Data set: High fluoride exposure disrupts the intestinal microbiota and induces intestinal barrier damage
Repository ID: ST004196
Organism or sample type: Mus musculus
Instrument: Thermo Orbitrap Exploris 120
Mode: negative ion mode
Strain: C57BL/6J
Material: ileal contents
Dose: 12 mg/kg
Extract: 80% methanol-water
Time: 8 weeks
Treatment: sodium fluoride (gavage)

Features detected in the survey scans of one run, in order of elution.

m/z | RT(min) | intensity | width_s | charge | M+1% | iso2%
518.1745 | 1.09 | 1.4e6 | 2 | 1 | 27 | -
88.0402 | 1.09 | 8.4e5 | 3 | - | - | -
231.0982 | 1.09 | 5.7e5 | 4 | - | - | -
382.1358 | 1.09 | 5.8e5 | 2 | - | - | -
103.0398 | 1.10 | 1.1e6 | 3 | - | - | -
180.0155 | 1.10 | 6.3e5 | 3 | - | - | -
503.1639 | 1.10 | 4.4e5 | 2 | - | - | -
349.0450 | 1.10 | 3.9e5 | 2 | - | - | -
194.9271 | 1.10 | 3.4e5 | 15 | - | - | -
190.0717 | 1.10 | 5.4e5 | 3 | - | - | -
200.0561 | 1.10 | 3.5e5 | 6 | - | - | -
259.1295 | 1.11 | 2.6e6 | 3 | 1 | 12 | -
379.1059 | 1.11 | 2.5e6 | 4 | 1 | 17 | -
287.0547 | 1.11 | 2.4e6 | 3 | 1 | 10 | 38
286.0021 | 1.11 | 5.0e5 | 5 | - | - | -
207.0330 | 1.11 | 4.1e5 | 6 | - | - | -
314.0736 | 1.11 | 3.6e5 | 1 | - | - | -
274.0385 | 1.11 | 5.5e5 | 4 | - | - | -
165.0224 | 1.11 | 4.8e5 | 7 | - | - | -
455.1396 | 1.11 | 3.9e5 | 6 | 1 | 26 | -
594.1028 | 1.12 | 1.2e6 | 4 | 1 | 24 | 24
296.5477 | 1.12 | 1.2e6 | 2 | 2 | 27 | -
215.0325 | 1.12 | 8.5e5 | 4 | - | - | -
284.0250 | 1.12 | 7.4e5 | 6 | - | - | -
205.0649 | 1.12 | 6.2e5 | 2 | - | - | -
579.2511 | 1.12 | 3.5e5 | 3 | 1 | 35 | -
265.9883 | 1.12 | 2.3e6 | 3 | - | - | -
255.9596 | 1.12 | 1.4e6 | 3 | 1 | 7 | 62
576.2818 | 1.12 | 8.9e5 | 2 | 1 | 31 | -
351.0770 | 1.12 | 6.9e5 | 3 | - | - | -
275.0226 | 1.12 | 6.5e5 | 4 | - | - | -
360.0981 | 1.12 | 5.8e5 | 5 | - | - | -
215.1033 | 1.12 | 5.3e5 | 3 | - | - | -
417.0964 | 1.12 | 5.0e5 | 3 | - | - | -
214.0718 | 1.12 | 4.8e5 | 3 | - | - | -
274.0219 | 1.12 | 4.5e5 | 5 | - | - | -
172.8675 | 1.12 | 3.7e5 | 4 | - | - | -
369.1140 | 1.12 | 3.4e5 | 3 | - | - | -
491.1928 | 1.13 | 1.8e6 | 3 | 1 | 19 | -
412.0601 | 1.13 | 8.1e5 | 5 | 1 | 31 | -
267.9854 | 1.13 | 7.6e5 | 4 | 1 | 8 | -
170.8705 | 1.13 | 4.9e5 | 4 | - | - | -
161.0452 | 1.13 | 1.4e6 | 232 | 1 | 7 | -
205.0714 | 1.13 | 1.0e6 | 3 | 1 | 8 | 27
114.9328 | 1.13 | 9.5e5 | 12 | - | - | -
98.9557 | 1.13 | 5.9e5 | 29 | - | - | -
420.1979 | 1.13 | 4.5e5 | 3 | - | - | -
269.9743 | 1.13 | 3.3e5 | 8 | - | - | -
125.0354 | 1.14 | 1.5e6 | 3 | 1 | 5 | -
406.1036 | 1.14 | 1.2e6 | 5 | 1 | 15 | -
230.1142 | 1.14 | 8.7e5 | 3 | 1 | 10 | 16
181.0000 | 1.14 | 6.5e5 | 3 | - | - | -
365.0400 | 1.14 | 1.3e6 | 3 | 1 | 13 | -
313.0784 | 1.14 | 1.0e6 | 3 | 1 | 12 | -
213.0262 | 1.14 | 8.3e5 | 3 | - | - | -
201.1241 | 1.14 | 6.4e5 | 3 | 1 | 10 | -
330.0685 | 1.15 | 1.9e6 | 3 | 1 | 12 | -
279.9950 | 1.15 | 1.4e6 | 6 | 1 | 11 | 11
325.1068 | 1.15 | 8.6e5 | 4 | 1 | 12 | -
186.0769 | 1.15 | 7.4e5 | 3 | 1 | 11 | -
381.0172 | 1.15 | 6.7e5 | 3 | 1 | 11 | -
285.9692 | 1.16 | 1.3e6 | 11 | 1 | 8 | 8
281.9736 | 1.16 | 5.2e5 | 7 | - | - | -
213.1241 | 1.16 | 1.3e6 | 5 | - | - | -
173.0452 | 1.16 | 7.9e5 | 4 | - | - | -
75.0086 | 1.19 | 1.4e6 | 2 | - | - | -
181.0364 | 1.20 | 3.6e5 | 4 | - | - | -
273.1087 | 1.22 | 4.6e5 | 4 | - | - | -
214.0176 | 1.23 | 7.5e5 | 10 | 1 | 9 | -
299.0371 | 1.24 | 4.1e5 | 10 | - | - | -
75.0086 | 1.29 | 1.4e6 | 6 | - | - | -
88.9879 | 1.31 | 1.2e6 | 21 | - | - | -
164.8358 | 1.31 | 6.0e5 | 37 | - | - | -
212.0054 | 1.31 | 3.7e5 | 11 | - | - | -
160.8417 | 1.32 | 1.9e6 | 37 | - | - | -
162.8388 | 1.32 | 1.8e6 | 37 | - | - | -
237.0875 | 1.32 | 3.8e5 | 6 | 1 | 16 | -
212.0231 | 1.32 | 4.4e5 | 12 | - | - | -
117.0191 | 1.33 | 6.5e5 | 37 | - | - | -
257.0775 | 1.35 | 1.3e6 | 6 | 1 | 11 | -
303.0828 | 1.35 | 6.9e5 | 6 | 1 | 14 | -
320.0729 | 1.35 | 3.3e5 | 5 | - | - | -
293.0541 | 1.36 | 5.9e5 | 5 | 1 | 11 | -
196.8845 | 1.36 | 6.0e5 | 34 | - | - | -
75.0087 | 1.38 | 1.4e6 | 5 | - | - | -
296.0995 | 1.39 | 5.1e5 | 6 | - | - | -
146.9383 | 1.41 | 1.3e6 | 14 | - | - | -
75.0086 | 1.43 | 1.5e6 | 3 | - | - | -
195.8106 | 1.46 | 2.2e6 | 27 | - | - | -
75.0086 | 1.47 | 1.4e6 | 8 | - | - | -
88.9879 | 1.47 | 1.2e6 | 4 | - | - | -
199.8046 | 1.47 | 1.3e6 | 28 | 1 | 3 | -
281.0886 | 1.48 | 9.4e5 | 7 | - | - | -
207.8364 | 1.48 | 7.0e5 | 16 | - | - | -
207.9308 | 1.48 | 5.4e5 | 34 | - | - | -
205.8394 | 1.49 | 7.1e5 | 16 | - | - | -
88.9879 | 1.51 | 1.2e6 | 2 | - | - | -
215.8682 | 1.52 | 3.9e5 | 14 | - | - | -
215.1397 | 1.52 | 5.0e5 | 6 | 1 | 13 | -
235.9257 | 1.53 | 1.4e6 | 35 | - | - | -
88.9879 | 1.55 | 1.1e6 | 2 | - | - | -
286.0022 | 1.58 | 8.8e5 | 23 | - | - | -
88.9879 | 1.58 | 1.3e6 | 6 | 1 | 3 | -
197.8076 | 1.60 | 2.7e6 | 28 | - | - | -
75.0086 | 1.60 | 1.4e6 | 3 | - | - | -
365.9468 | 1.60 | 7.1e5 | 8 | 1 | 12 | 60
111.0198 | 1.60 | 6.0e5 | 44 | - | - | -
403.9206 | 1.61 | 1.2e6 | 7 | 1 | 14 | -
305.0816 | 1.62 | 4.0e5 | 7 | 1 | 23 | -
278.0627 | 1.62 | 7.8e5 | 7 | 1 | 12 | -
194.8895 | 1.62 | 5.9e5 | 42 | - | - | -
339.0492 | 1.62 | 4.6e5 | 6 | - | - | -
331.1139 | 1.63 | 3.8e5 | 7 | 1 | 20 | -
279.0561 | 1.63 | 2.2e6 | 7 | 1 | 11 | 2
401.9236 | 1.63 | 1.4e6 | 7 | - | - | -
386.0044 | 1.63 | 4.2e5 | 7 | - | - | -
405.9174 | 1.64 | 4.0e5 | 7 | 1 | 14 | -
321.9648 | 1.64 | 6.8e5 | 6 | 1 | 16 | -
387.0123 | 1.64 | 3.5e5 | 7 | - | - | -
75.0086 | 1.65 | 1.5e6 | 3 | 1 | 4 | -
87.0086 | 1.66 | 1.7e6 | 4 | - | - | -
223.0438 | 1.67 | 1.5e6 | 7 | 1 | 10 | -
267.0729 | 1.69 | 7.1e5 | 11 | - | - | -
112.9370 | 1.70 | 2.8e6 | 1 | - | - | -
180.8993 | 1.70 | 4.6e5 | 31 | - | - | -
189.8577 | 1.71 | 2.1e6 | 30 | - | - | -
214.8798 | 1.71 | 8.0e5 | 23 | - | - | -
146.9383 | 1.72 | 1.4e6 | 17 | 1 | 2 | -
336.8580 | 1.72 | 4.5e5 | 27 | - | - | -
198.9360 | 1.73 | 7.4e5 | 35 | - | - | -
191.8548 | 1.74 | 3.4e5 | 29 | - | - | -
75.0086 | 1.76 | 1.5e6 | 1 | - | - | -
285.0359 | 1.77 | 4.0e5 | 4 | 1 | 13 | -
379.1059 | 1.78 | 4.5e5 | 6 | - | - | -
258.0169 | 1.78 | 3.3e5 | 4 | 1 | 13 | 34
301.9969 | 1.78 | 5.3e5 | 7 | - | - | -
274.0927 | 1.78 | 3.3e5 | 4 | 1 | 17 | -
406.1610 | 1.79 | 6.7e5 | 4 | 1 | 26 | -
437.0824 | 1.79 | 4.6e5 | 6 | 1 | 30 | -
351.0041 | 1.79 | 3.9e5 | 5 | 1 | 23 | -
301.9695 | 1.79 | 7.7e5 | 8 | - | - | -
428.0666 | 1.79 | 4.4e5 | 8 | - | - | -
813.1513 | 1.79 | 4.3e5 | 6 | 1 | 49 | -
293.9378 | 1.79 | 3.6e5 | 6 | - | - | -
299.9725 | 1.80 | 2.5e6 | 8 | - | - | -
88.9879 | 1.80 | 1.6e6 | 6 | - | - | -
75.0086 | 1.80 | 1.5e6 | 6 | - | - | -
474.0723 | 1.80 | 9.7e5 | 8 | 1 | 27 | -
496.0057 | 1.80 | 5.7e5 | 7 | 1 | 28 | 13
477.1718 | 1.80 | 5.5e5 | 5 | 1 | 28 | -
497.0619 | 1.80 | 3.9e5 | 8 | - | - | -
480.0285 | 1.80 | 3.7e5 | 7 | - | - | -
419.0456 | 1.80 | 2.8e6 | 6 | 1 | 21 | 30
712.2189 | 1.80 | 1.4e6 | 4 | 1 | 46 | 13
548.1478 | 1.80 | 1.2e6 | 4 | 1 | 32 | 11
235.0719 | 1.80 | 1.1e6 | 6 | 1 | 13 | -
232.0587 | 1.80 | 5.2e5 | 6 | 1 | 12 | -
583.1168 | 1.80 | 4.9e5 | 5 | - | - | -
179.0346 | 1.80 | 4.6e5 | 6 | - | - | -
481.0353 | 1.80 | 3.6e5 | 7 | - | - | -
253.0283 | 1.80 | 3.5e5 | 5 | 1 | 17 | -
291.9408 | 1.81 | 2.1e6 | 7 | 1 | 13 | -
593.1456 | 1.81 | 1.4e6 | 5 | 1 | 36 | -
318.0091 | 1.81 | 6.1e5 | 9 | - | - | -
411.8913 | 1.81 | 4.2e5 | 8 | 1 | 15 | 15
548.2562 | 1.81 | 4.1e5 | 5 | 1 | 27 | 10
308.0060 | 1.81 | 3.3e5 | 11 | 1 | 15 | -
427.0791 | 1.81 | 5.5e5 | 6 | 1 | 19 | -
170.8705 | 1.81 | 3.8e5 | 54 | - | - | -
229.1189 | 1.81 | 3.3e5 | 5 | - | - | -
215.0324 | 1.82 | 5.4e5 | 8 | - | - | -
188.0924 | 1.82 | 5.1e5 | 5 | 1 | 11 | -
187.0608 | 1.83 | 4.3e5 | 6 | 1 | 12 | -
290.9470 | 1.83 | 3.8e5 | 7 | - | - | -
217.1189 | 1.83 | 1.1e6 | 4 | 1 | 10 | -
308.9936 | 1.83 | 4.4e5 | 12 | - | - | -
115.0398 | 1.85 | 1.2e6 | 5 | - | - | -
316.9626 | 1.85 | 4.1e5 | 9 | - | - | -
88.9879 | 1.86 | 1.5e6 | 2 | - | - | -
115.0398 | 1.89 | 1.4e6 | 5 | - | - | -
271.0753 | 1.90 | 3.6e5 | 8 | - | - | -
88.9879 | 1.94 | 1.4e6 | 3 | 1 | 2 | -
115.0398 | 1.98 | 9.7e5 | 5 | - | - | -
146.9383 | 2.00 | 1.3e6 | 9 | - | - | -
112.9370 | 2.00 | 1.5e6 | 2 | - | - | -
88.9879 | 2.00 | 1.3e6 | 2 | - | - | -
201.1241 | 2.02 | 4.5e5 | 6 | 1 | 12 | -
117.0191 | 2.06 | 4.2e5 | 33 | - | - | -
88.9879 | 2.06 | 1.6e6 | 3 | - | - | -
75.0086 | 2.07 | 1.4e6 | 5 | - | - | -
207.9308 | 2.08 | 5.1e5 | 73 | - | - | -
146.9383 | 2.09 | 1.5e6 | 5 | - | - | -
112.9370 | 2.11 | 1.3e6 | 22 | - | - | -
112.9854 | 2.12 | 5.1e5 | 13 | - | - | -
88.9879 | 2.12 | 1.5e6 | 2 | - | - | -
88.9879 | 2.16 | 1.5e6 | 2 | - | - | -
75.0086 | 2.17 | 1.4e6 | 8 | - | - | -
187.1085 | 2.18 | 2.6e6 | 6 | 1 | 8 | 1
191.8548 | 2.25 | 3.8e5 | 67 | - | - | -
318.0276 | 2.25 | 3.3e5 | 7 | - | - | -
189.8577 | 2.26 | 2.2e6 | 69 | - | - | -
88.9879 | 2.26 | 1.5e6 | 7 | - | - | -
88.9879 | 2.35 | 1.6e6 | 4 | - | - | -
75.0086 | 2.35 | 1.5e6 | 18 | - | - | -
180.8993 | 2.36 | 5.2e5 | 61 | - | - | -
336.8580 | 2.37 | 5.6e5 | 45 | 1 | 12 | -
146.9383 | 2.37 | 1.6e6 | 49 | - | - | -
198.9360 | 2.37 | 8.0e5 | 63 | - | - | -
88.9879 | 2.38 | 1.7e6 | 3 | - | - | -
207.8364 | 2.38 | 8.4e5 | 59 | - | - | -
88.9879 | 2.42 | 1.5e6 | 1 | - | - | -
215.8682 | 2.42 | 4.7e5 | 59 | 1 | 4 | 65
216.8767 | 2.42 | 3.5e5 | 54 | - | - | -
214.8797 | 2.43 | 1.0e6 | 54 | - | - | -
88.9879 | 2.43 | 1.8e6 | 4 | - | - | -
112.9854 | 2.47 | 5.3e5 | 19 | - | - | -
117.0191 | 2.50 | 3.8e5 | 3 | - | - | -
382.0995 | 2.51 | 9.5e5 | 12 | 1 | 17 | -
88.9879 | 2.53 | 1.6e6 | 3 | - | - | -
88.9879 | 2.54 | 1.4e6 | 3 | - | - | -
205.8394 | 2.57 | 9.0e5 | 59 | - | - | -
117.0191 | 2.57 | 3.9e5 | 4 | - | - | -
227.1397 | 2.64 | 8.8e5 | 6 | - | - | -
351.9752 | 2.70 | 6.8e5 | 8 | - | - | -
331.9179 | 2.70 | 3.9e5 | 7 | - | - | -
117.0191 | 2.71 | 4.6e5 | 15 | - | - | -
87.0086 | 2.71 | 1.8e6 | 88 | - | - | -
96.9599 | 2.71 | 8.9e5 | 4 | - | - | -
413.0981 | 2.71 | 5.8e5 | 6 | 1 | 23 | -
75.0087 | 2.72 | 1.4e6 | 1 | - | - | -
189.0765 | 2.77 | 4.4e5 | 5 | - | - | -
201.8017 | 2.77 | 3.4e5 | 37 | - | - | -
259.1294 | 2.78 | 4.6e5 | 5 | 1 | 13 | -
75.0086 | 2.78 | 1.5e6 | 24 | 1 | 3 | -
283.0389 | 2.79 | 3.8e5 | 11 | 1 | 16 | -
235.9257 | 2.82 | 1.5e6 | 73 | - | - | -
88.9879 | 2.82 | 7.5e5 | 6 | - | - | -
199.8046 | 2.83 | 1.5e6 | 46 | 1 | 3 | -
195.8106 | 2.85 | 2.5e6 | 52 | - | - | -
184.0612 | 2.85 | 1.6e6 | 5 | 1 | 8 | -
117.0190 | 2.87 | 4.0e5 | 1 | - | - | -
229.1553 | 2.90 | 1.1e6 | 3 | 1 | 12 | -
96.9599 | 2.91 | 6.1e5 | 3 | - | - | -
239.9968 | 2.95 | 9.4e5 | 7 | - | - | -
96.9599 | 2.96 | 6.1e5 | 35 | - | - | -
279.0842 | 2.98 | 1.2e6 | 2 | 1 | 10 | -
117.0555 | 2.99 | 9.4e5 | 3 | 1 | 5 | -
310.0861 | 2.99 | 3.3e5 | 3 | 1 | 12 | -
227.1398 | 3.00 | 1.3e6 | 2 | 1 | 13 | -
525.1874 | 3.00 | 9.6e5 | 3 | 2 | 46 | -
330.1665 | 3.01 | 5.2e5 | 2 | 1 | 16 | -
176.0384 | 3.02 | 1.4e6 | 3 | - | - | -
251.1033 | 3.02 | 5.2e5 | 2 | 1 | 14 | -
305.1601 | 3.03 | 3.3e5 | 4 | 1 | 22 | -
187.0609 | 3.04 | 5.0e5 | 3 | 1 | 10 | -
278.1141 | 3.04 | 3.4e5 | 2 | - | - | -
702.3307 | 3.05 | 4.6e5 | 2 | 1 | 40 | -
229.1554 | 3.07 | 1.7e6 | 3 | 1 | 12 | -
322.1402 | 3.07 | 6.5e5 | 3 | 1 | 15 | -
519.2664 | 3.08 | 4.2e5 | 2 | - | - | -
349.0119 | 3.09 | 1.2e6 | 3 | 1 | 19 | 8
224.8658 | 3.09 | 8.4e5 | 54 | - | - | -
129.0191 | 3.09 | 7.4e5 | 20 | - | - | -
348.1194 | 3.09 | 4.1e5 | 5 | 1 | 21 | -
263.0589 | 3.09 | 3.7e5 | 7 | - | - | -
387.1770 | 3.09 | 3.3e5 | 2 | - | - | -
507.0963 | 3.09 | 1.3e6 | 3 | 1 | 29 | 9
552.0935 | 3.09 | 4.0e5 | 3 | - | - | -
275.1494 | 3.09 | 3.7e5 | 2 | - | - | -
545.2610 | 3.09 | 3.4e5 | 2 | 1 | 41 | -
261.0069 | 3.10 | 1.9e6 | 5 | 1 | 10 | 5
611.2613 | 3.10 | 1.7e6 | 2 | 1 | 40 | 8
271.0695 | 3.10 | 1.2e6 | 3 | 1 | 15 | -
239.0588 | 3.10 | 1.1e6 | 2 | 1 | 15 | 37
249.0875 | 3.10 | 8.9e5 | 2 | 1 | 14 | -
204.0796 | 3.10 | 6.1e5 | 2 | - | - | -
227.1033 | 3.10 | 4.9e5 | 3 | - | - | -
210.0399 | 3.10 | 4.1e5 | 2 | - | - | -
429.1535 | 3.10 | 2.1e6 | 2 | 1 | 25 | 5
710.1779 | 3.10 | 5.9e5 | 2 | 1 | 41 | -
330.1663 | 3.10 | 5.1e5 | 2 | 1 | 13 | -
335.1345 | 3.10 | 3.6e5 | 3 | - | - | -
219.1233 | 3.10 | 3.5e5 | 3 | - | - | -
869.2667 | 3.11 | 5.7e5 | 2 | 1 | 34 | 15
293.1501 | 3.11 | 5.2e5 | 2 | - | - | -
868.2620 | 3.11 | 5.2e5 | 3 | - | - | -
323.1344 | 3.11 | 3.6e5 | 2 | - | - | -
446.2037 | 3.11 | 7.2e5 | 2 | 1 | 28 | -
227.1397 | 3.11 | 5.4e5 | 3 | - | - | -
246.9913 | 3.11 | 4.3e5 | 5 | - | - | -
497.0674 | 3.12 | 7.0e5 | 3 | - | - | -
313.0526 | 3.12 | 3.6e5 | 2 | - | - | -
324.0224 | 3.12 | 1.4e6 | 2 | 1 | 13 | 9
402.1217 | 3.12 | 1.2e6 | 2 | 1 | 20 | 31
260.0229 | 3.12 | 5.2e5 | 4 | - | - | -
293.0781 | 3.12 | 3.8e5 | 2 | 1 | 21 | -
660.1307 | 3.12 | 3.7e5 | 2 | 1 | 36 | 47
235.1084 | 3.13 | 1.0e6 | 2 | 1 | 14 | -
288.1559 | 3.13 | 7.4e5 | 2 | 1 | 12 | -
204.0298 | 3.13 | 6.5e5 | 3 | - | - | -
217.1078 | 3.13 | 5.3e5 | 3 | - | - | -
502.0464 | 3.13 | 5.3e5 | 2 | 1 | 23 | 36
265.1189 | 3.13 | 5.3e5 | 2 | - | - | -
321.0641 | 3.13 | 3.8e5 | 5 | - | - | -
343.9621 | 3.14 | 8.6e5 | 3 | 1 | 12 | 32
231.0869 | 3.14 | 4.6e5 | 3 | - | - | -
496.9967 | 3.14 | 3.8e5 | 2 | - | - | -
266.0197 | 3.14 | 3.6e5 | 2 | - | - | -
196.0282 | 3.14 | 3.3e5 | 4 | - | - | -
345.0753 | 3.14 | 7.6e5 | 2 | 1 | 18 | -
368.0979 | 3.14 | 5.5e5 | 2 | 1 | 19 | -
75.0086 | 3.15 | 1.4e6 | 2 | - | - | -
317.9741 | 3.15 | 1.1e6 | 3 | 1 | 10 | 8
276.0001 | 3.15 | 6.1e5 | 5 | 1 | 12 | 12
291.0981 | 3.15 | 1.3e6 | 2 | 1 | 16 | -
361.1427 | 3.16 | 1.3e6 | 2 | 1 | 15 | -
279.0983 | 3.16 | 3.3e5 | 4 | - | - | -
87.0086 | 3.16 | 1.7e6 | 1 | - | - | -
274.0385 | 3.17 | 2.1e6 | 3 | 1 | 11 | 4
75.0086 | 3.17 | 1.5e6 | 4 | - | - | -
281.1114 | 3.17 | 9.0e5 | 3 | 1 | 13 | -
322.1248 | 3.17 | 7.7e5 | 2 | 1 | 14 | -
295.1060 | 3.17 | 5.3e5 | 2 | 1 | 12 | 37
225.0763 | 3.17 | 4.2e5 | 2 | 1 | 12 | -
349.0250 | 3.17 | 3.4e5 | 3 | - | - | -
241.1189 | 3.17 | 1.2e6 | 2 | 1 | 11 | -
128.0351 | 3.17 | 1.1e6 | 2 | 1 | 6 | -
359.0546 | 3.17 | 7.6e5 | 2 | 1 | 19 | -
573.1848 | 3.17 | 4.8e5 | 2 | 1 | 31 | -
541.2482 | 3.17 | 4.1e5 | 2 | 1 | 32 | -
293.1139 | 3.17 | 3.4e5 | 2 | 1 | 19 | -
411.0859 | 3.18 | 4.0e5 | 3 | 1 | 26 | -
337.1504 | 3.18 | 3.7e5 | 2 | - | - | -
395.1311 | 3.19 | 9.9e5 | 2 | 1 | 17 | -
235.0719 | 3.19 | 3.8e5 | 2 | 1 | 13 | -
286.0022 | 3.19 | 2.3e6 | 4 | 1 | 12 | 5
87.0086 | 3.19 | 1.6e6 | 3 | - | - | -
267.0903 | 3.19 | 7.2e5 | 3 | 1 | 10 | 7
284.1610 | 3.19 | 6.8e5 | 2 | 1 | 15 | -
536.2064 | 3.19 | 5.3e5 | 2 | 1 | 32 | -
222.0768 | 3.20 | 8.3e5 | 2 | 1 | 10 | -
229.1553 | 3.20 | 9.1e5 | 2 | 1 | 12 | -
249.0875 | 3.20 | 3.3e5 | 2 | 1 | 15 | -
160.8417 | 3.21 | 1.4e6 | 6 | - | - | -
187.8607 | 3.21 | 1.0e6 | 6 | - | - | -
158.0819 | 3.21 | 7.2e5 | 3 | 1 | 8 | -
232.1087 | 3.21 | 3.4e5 | 2 | - | - | -
197.8076 | 3.21 | 1.6e6 | 5 | - | - | -
195.8106 | 3.21 | 1.2e6 | 5 | - | - | -
190.9281 | 3.21 | 9.2e5 | 23 | - | - | -
199.8046 | 3.21 | 7.0e5 | 5 | - | - | -
146.9383 | 3.22 | 4.3e5 | 23 | - | - | -
463.1481 | 3.22 | 5.4e5 | 2 | 1 | 18 | -
258.9913 | 3.23 | 9.4e5 | 4 | - | - | -
427.0811 | 3.23 | 8.3e5 | 3 | 1 | 18 | -
269.1502 | 3.23 | 1.7e6 | 5 | 1 | 14 | -
381.1148 | 3.23 | 6.2e5 | 2 | 1 | 19 | 10
315.9264 | 3.23 | 3.7e5 | 3 | - | - | -
354.8887 | 3.23 | 3.3e5 | 3 | - | - | -
350.8950 | 3.24 | 9.8e5 | 3 | 1 | 9 | 88
702.3308 | 3.24 | 3.4e5 | 2 | 1 | 30 | -
188.0350 | 3.24 | 2.8e6 | 3 | 1 | 10 | 4
284.0263 | 3.24 | 1.2e6 | 7 | 1 | 9 | 9
144.0452 | 3.24 | 3.3e5 | 3 | - | - | -
181.0503 | 3.25 | 1.7e6 | 2 | 1 | 10 | -
227.0557 | 3.25 | 5.5e5 | 2 | 1 | 12 | -
137.0605 | 3.25 | 4.1e5 | 2 | - | - | -
342.1662 | 3.25 | 4.0e5 | 2 | 1 | 14 | -
162.8388 | 3.26 | 1.3e6 | 10 | - | - | -
536.2066 | 3.26 | 7.3e5 | 2 | 1 | 28 | -
164.8358 | 3.26 | 4.4e5 | 6 | - | - | -
261.1242 | 3.26 | 7.5e5 | 2 | 1 | 14 | -
216.0874 | 3.26 | 3.9e5 | 2 | 1 | 11 | -
263.0669 | 3.27 | 6.5e5 | 2 | 1 | 13 | -
203.0920 | 3.27 | 5.0e5 | 2 | - | - | -
433.1134 | 3.27 | 4.3e5 | 2 | 1 | 23 | -
369.1772 | 3.28 | 1.8e6 | 2 | 1 | 17 | -
500.2354 | 3.28 | 3.3e5 | 2 | 1 | 29 | -
388.1716 | 3.28 | 1.5e6 | 2 | 1 | 18 | -
341.1822 | 3.28 | 6.5e5 | 3 | 1 | 21 | -
260.1499 | 3.28 | 9.8e5 | 2 | 1 | 13 | -
587.2353 | 3.29 | 1.1e6 | 2 | 1 | 31 | 5
315.0960 | 3.29 | 4.2e5 | 2 | - | - | -
600.2625 | 3.29 | 3.3e5 | 2 | 1 | 24 | -
284.1611 | 3.29 | 4.9e5 | 3 | 1 | 16 | -
290.1142 | 3.29 | 4.4e5 | 2 | 1 | 12 | -
321.1007 | 3.30 | 8.2e5 | 3 | - | - | -
347.1245 | 3.30 | 4.5e5 | 2 | - | - | -
271.1183 | 3.30 | 3.4e5 | 2 | - | - | -
554.2941 | 3.30 | 3.7e5 | 2 | 1 | 28 | -
252.0874 | 3.31 | 9.0e5 | 2 | 1 | 15 | -
255.0329 | 3.31 | 6.8e5 | 4 | 1 | 11 | -
242.0487 | 3.31 | 3.9e5 | 4 | 1 | 14 | -
503.1778 | 3.31 | 6.4e5 | 2 | 1 | 25 | -
138.0558 | 3.31 | 4.8e5 | 2 | - | - | -
182.0456 | 3.31 | 4.8e5 | 2 | - | - | -
904.8471 | 3.31 | 3.5e5 | 2 | 2 | 91 | -
286.1768 | 3.32 | 1.3e6 | 2 | 1 | 11 | -
265.0747 | 3.32 | 4.5e5 | 5 | 1 | 13 | -
509.1342 | 3.32 | 3.3e5 | 2 | 1 | 24 | -
